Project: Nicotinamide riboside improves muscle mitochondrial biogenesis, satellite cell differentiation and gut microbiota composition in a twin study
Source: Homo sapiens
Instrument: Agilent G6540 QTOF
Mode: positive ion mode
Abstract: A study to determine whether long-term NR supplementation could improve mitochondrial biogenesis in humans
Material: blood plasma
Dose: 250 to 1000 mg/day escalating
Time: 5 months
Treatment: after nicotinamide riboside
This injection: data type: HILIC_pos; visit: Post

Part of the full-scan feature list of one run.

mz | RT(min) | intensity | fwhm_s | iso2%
150.075 | 11.55 | 4.5e2 | 7 | -
290.284 | 11.55 | 4.5e2 | 12 | -
406.200 | 11.55 | 4.3e2 | 7 | -
322.285 | 11.56 | 1.0e3 | 40 | -
337.324 | 11.56 | 8.1e2 | 9 | -
440.385 | 11.56 | 6.2e2 | 10 | -
255.207 | 11.56 | 4.1e2 | 13 | -
255.159 | 11.56 | 3.8e2 | 5 | -
378.324 | 11.57 | 1.0e3 | 53 | -
172.170 | 11.57 | 8.5e2 | 10 | -
138.101 | 11.57 | 5.7e2 | 5 | -
172.099 | 11.58 | 4.7e2 | 6 | -
422.347 | 11.59 | 7.3e2 | 22 | -
508.543 | 11.59 | 5.7e2 | 13 | -
364.306 | 11.59 | 4.1e2 | 4 | -
366.373 | 11.60 | 1.1e3 | 26 | -
168.123 | 11.60 | 9.7e2 | 31 | -
195.185 | 11.60 | 7.9e2 | 31 | -
659.512 | 11.60 | 6.1e2 | 44 | -
311.187 | 11.60 | 4.4e2 | 7 | -
149.022 | 11.60 | 4.3e2 | 11 | -
183.102 | 11.60 | 3.8e2 | 6 | -
277.200 | 11.61 | 8.8e2 | 18 | -
297.240 | 11.61 | 5.2e2 | 4 | -
369.348 | 11.61 | 4.7e2 | 7 | -
110.060 | 11.61 | 4.4e2 | 20 | -
572.459 | 11.61 | 4.3e2 | 18 | -
126.109 | 11.61 | 4.2e2 | 20 | -
325.201 | 11.62 | 6.3e2 | 8 | -
365.345 | 11.63 | 7.1e2 | 23 | -
392.288 | 11.63 | 5.9e2 | 22 | -
279.158 | 11.63 | 5.7e2 | 13 | -
542.428 | 11.63 | 4.6e2 | 17 | -
352.319 | 11.63 | 4.6e2 | 9 | -
289.295 | 11.64 | 5.7e2 | 13 | -
319.286 | 11.65 | 5.8e2 | 11 | -
394.316 | 11.65 | 4.8e2 | 8 | -
528.430 | 11.65 | 4.0e2 | 5 | -
309.226 | 11.66 | 3.9e2 | 15 | -
601.468 | 11.67 | 5.9e2 | 9 | -
408.331 | 11.67 | 5.6e2 | 20 | -
225.193 | 11.67 | 4.2e2 | 6 | -
343.296 | 11.68 | 5.2e2 | 34 | -
349.296 | 11.68 | 4.6e2 | 7 | -
251.185 | 11.69 | 7.4e2 | 11 | -
114.056 | 11.69 | 6.6e2 | 6 | -
272.220 | 11.69 | 4.0e2 | 6 | -
356.317 | 11.69 | 3.9e2 | 12 | -
440.378 | 11.70 | 6.7e2 | 27 | -
462.317 | 11.70 | 5.7e2 | 10 | -
223.988 | 11.70 | 4.6e2 | 12 | -
256.176 | 11.70 | 4.5e2 | 6 | -
155.116 | 11.70 | 4.3e2 | 16 | -
665.459 | 11.71 | 6.7e2 | 46 | -
746.562 | 11.71 | 5.6e2 | 10 | -
344.226 | 11.71 | 4.7e2 | 10 | -
453.346 | 11.71 | 4.6e2 | 8 | -
139.050 | 11.72 | 7.5e2 | 13 | -
312.158 | 11.72 | 6.8e2 | 8 | -
172.133 | 11.72 | 6.6e2 | 10 | -
484.408 | 11.72 | 5.2e2 | 6 | -
135.056 | 11.72 | 5.1e2 | 3 | -
251.247 | 11.72 | 5.0e2 | 7 | -
306.279 | 11.72 | 4.4e2 | 6 | -
240.196 | 11.73 | 6.4e2 | 4 | -
156.138 | 11.73 | 5.8e2 | 20 | -
144.137 | 11.73 | 4.0e2 | 8 | -
152.071 | 11.73 | 3.8e2 | 4 | -
96.044 | 11.74 | 6.0e2 | 4 | -
252.206 | 11.74 | 4.8e2 | 7 | -
107.070 | 11.75 | 6.3e2 | 9 | -
542.423 | 11.75 | 5.4e2 | 13 | -
208.133 | 11.75 | 4.4e2 | 9 | -
351.330 | 11.76 | 9.3e2 | 18 | -
239.084 | 11.76 | 8.5e2 | 8 | -
513.421 | 11.76 | 7.8e2 | 7 | -
211.144 | 11.76 | 4.9e2 | 8 | -
279.161 | 11.76 | 4.9e2 | 7 | -
251.154 | 11.77 | 7.3e2 | 25 | -
123.055 | 11.77 | 5.5e2 | 14 | -
89.059 | 11.77 | 5.2e2 | 5 | -
243.133 | 11.78 | 7.6e2 | 7 | -
354.336 | 11.78 | 7.3e2 | 26 | -
92.933 | 11.78 | 5.6e2 | 8 | -
183.103 | 11.78 | 4.8e2 | 10 | -
228.230 | 11.78 | 4.7e2 | 9 | -
256.177 | 11.79 | 6.1e2 | 7 | -
153.138 | 11.79 | 6.1e2 | 20 | -
216.195 | 11.79 | 4.9e2 | 49 | -
563.466 | 11.79 | 4.5e2 | 14 | -
352.324 | 11.79 | 4.1e2 | 6 | -
520.336 | 11.79 | 3.9e2 | 20 | -
542.435 | 11.80 | 4.1e2 | 6 | -
410.342 | 11.80 | 3.9e2 | 4 | -
111.091 | 11.81 | 9.1e2 | 2 | -
224.128 | 11.81 | 6.3e2 | 12 | -
298.047 | 11.81 | 4.4e2 | 9 | -
178.123 | 11.81 | 4.3e2 | 6 | -
141.102 | 11.81 | 4.3e2 | 17 | -
337.321 | 11.82 | 7.1e2 | 2 | -
396.357 | 11.82 | 6.2e2 | 18 | -
150.076 | 11.82 | 5.1e2 | 12 | -
255.208 | 11.82 | 5.0e2 | 9 | -
437.371 | 11.82 | 5.0e2 | 7 | -
470.389 | 11.82 | 4.2e2 | 7 | -
382.334 | 11.82 | 4.1e2 | 14 | -
611.496 | 11.82 | 3.9e2 | 8 | -
309.298 | 11.83 | 8.7e2 | 3 | -
213.143 | 11.83 | 7.1e2 | 11 | -
133.075 | 11.83 | 6.8e2 | 7 | -
688.511 | 11.83 | 5.1e2 | 4 | -
153.103 | 11.83 | 4.6e2 | 7 | -
256.263 | 11.84 | 8.0e2 | 4 | -
211.168 | 11.84 | 4.8e2 | 8 | -
746.559 | 11.84 | 4.1e2 | 23 | -
352.319 | 11.85 | 5.5e2 | 13 | -
406.201 | 11.85 | 4.4e2 | 13 | -
422.347 | 11.86 | 6.4e2 | 15 | -
367.375 | 11.86 | 4.9e2 | 12 | -
349.295 | 11.86 | 4.1e2 | 6 | -
208.169 | 11.87 | 6.7e2 | 6 | -
711.207 | 11.87 | 4.7e2 | 30 | -
408.329 | 11.87 | 4.4e2 | 9 | -
496.339 | 11.87 | 4.2e2 | 12 | -
566.568 | 11.88 | 5.3e2 | 22 | -
260.162 | 11.88 | 4.6e2 | 5 | -
223.993 | 11.88 | 4.2e2 | 4 | -
209.133 | 11.88 | 3.9e2 | 7 | -
283.174 | 11.90 | 8.1e2 | 10 | -
364.306 | 11.90 | 6.1e2 | 8 | -
645.496 | 11.90 | 5.9e2 | 15 | -
309.294 | 11.90 | 5.4e2 | 2 | -
240.196 | 11.90 | 5.2e2 | 8 | -
716.550 | 11.90 | 4.4e2 | 3 | -
311.185 | 11.90 | 4.2e2 | 6 | -
100.112 | 11.90 | 4.2e2 | 9 | -
252.201 | 11.90 | 4.0e2 | 6 | -
290.287 | 11.91 | 7.1e2 | 4 | -
369.344 | 11.91 | 4.0e2 | 3 | -
268.227 | 11.91 | 3.9e2 | 7 | -
297.245 | 11.91 | 3.8e2 | 16 | -
206.190 | 11.92 | 6.9e2 | 26 | -
528.432 | 11.92 | 5.8e2 | 20 | -
676.678 | 11.92 | 5.4e2 | 27 | -
306.277 | 11.92 | 5.1e2 | 5 | -
126.110 | 11.92 | 4.8e2 | 10 | -
196.126 | 11.92 | 4.1e2 | 7 | -
309.298 | 11.93 | 7.3e2 | 5 | -
354.337 | 11.93 | 5.3e2 | 4 | -
169.133 | 11.93 | 4.1e2 | 6 | -
133.077 | 11.94 | 6.0e2 | 24 | -
294.254 | 11.94 | 4.4e2 | 4 | -
586.459 | 11.95 | 4.4e2 | 3 | -
547.396 | 11.95 | 4.3e2 | 4 | -
338.285 | 11.96 | 4.8e2 | 4 | -
366.320 | 11.96 | 4.5e2 | 7 | -
256.174 | 11.96 | 3.8e2 | 10 | -
255.205 | 11.97 | 6.2e2 | 4 | -
288.254 | 11.97 | 4.5e2 | 13 | -
572.451 | 11.97 | 4.2e2 | 4 | -
197.128 | 11.97 | 3.9e2 | 6 | -
454.374 | 11.98 | 6.4e2 | 9 | -
211.171 | 11.98 | 5.5e2 | 6 | -
213.140 | 11.98 | 5.0e2 | 5 | -
212.202 | 11.98 | 4.4e2 | 7 | -
107.070 | 11.99 | 5.8e2 | 8 | -
629.504 | 11.99 | 5.7e2 | 20 | -
133.102 | 11.99 | 5.1e2 | 7 | -
153.101 | 11.99 | 4.7e2 | 11 | -
400.303 | 11.99 | 4.4e2 | 4 | -
406.202 | 11.99 | 4.2e2 | 6 | -
466.371 | 11.99 | 4.2e2 | 19 | -
110.060 | 11.99 | 4.0e2 | 5 | -
209.202 | 11.99 | 3.9e2 | 10 | -
496.341 | 12.00 | 6.1e2 | 12 | -
155.118 | 12.00 | 5.1e2 | 20 | -
369.348 | 12.00 | 4.9e2 | 10 | -
208.166 | 12.00 | 4.6e2 | 4 | -
147.056 | 12.00 | 4.5e2 | 6 | -
272.258 | 12.01 | 6.8e2 | 7 | -
218.078 | 12.01 | 5.4e2 | 9 | -
138.102 | 12.02 | 7.6e2 | 7 | -
200.165 | 12.02 | 6.8e2 | 23 | -
228.229 | 12.02 | 5.6e2 | 7 | -
172.169 | 12.02 | 4.9e2 | 11 | -
341.355 | 12.02 | 4.0e2 | 4 | -
223.988 | 12.03 | 5.2e2 | 16 | -
410.345 | 12.03 | 4.5e2 | 7 | -
244.263 | 12.03 | 4.5e2 | 18 | -
251.186 | 12.04 | 6.8e2 | 8 | -
426.364 | 12.05 | 4.2e2 | 8 | -
147.091 | 12.05 | 4.1e2 | 15 | -
152.100 | 12.05 | 4.0e2 | 7 | -
225.196 | 12.05 | 4.0e2 | 10 | -
230.173 | 12.06 | 5.8e2 | 13 | -
484.404 | 12.06 | 5.3e2 | 3 | -
89.060 | 12.06 | 4.4e2 | 21 | -
392.287 | 12.07 | 5.8e2 | 4 | -
367.376 | 12.07 | 4.9e2 | 10 | -
356.077 | 12.07 | 4.4e2 | 29 | -
